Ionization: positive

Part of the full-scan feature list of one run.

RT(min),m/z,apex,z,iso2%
10.58,100.139,9.0e0,-,-
10.58,108.023,8.1e0,-,-
10.58,165.993,8.1e0,-,-
10.59,158.007,2.5e1,-,-
10.59,119.957,1.8e1,-,-
10.59,261.857,1.0e1,-,-
10.59,204.924,3.0e0,-,-
10.61,297.090,1.3e1,-,-
10.61,151.983,8.6e0,-,-
10.63,102.014,1.1e1,-,-
10.63,101.165,5.1e0,-,-
10.65,250.867,1.5e1,-,-
10.65,174.960,6.1e0,-,-
10.66,189.928,1.4e1,-,-
10.68,153.964,3.0e1,-,-
10.68,146.966,1.1e1,-,-
10.68,211.932,8.1e0,-,-
10.68,163.970,5.6e0,-,-
10.70,185.925,2.7e1,-,-
10.70,114.957,2.2e1,-,-
10.70,147.950,2.1e1,-,-
10.70,110.978,1.9e1,-,-
10.70,298.866,1.3e1,-,-
10.70,202.924,6.1e0,-,-
10.70,101.673,3.0e0,-,-
10.71,114.019,1.4e1,-,-
10.71,118.966,6.1e0,-,-
10.71,402.762,5.1e0,-,-
10.73,243.888,2.7e1,-,-
10.73,252.861,1.4e1,-,-
10.73,272.884,1.2e1,-,-
10.73,327.818,6.1e0,-,-
10.75,100.231,6.1e0,-,-
10.75,288.856,6.1e0,-,-
10.76,165.995,1.2e1,-,-
10.76,354.294,9.7e0,-,-
10.76,112.276,4.1e0,-,-
10.78,267.899,2.2e1,-,-
10.78,102.011,1.2e1,-,-
10.80,102.510,2.1e1,-,-
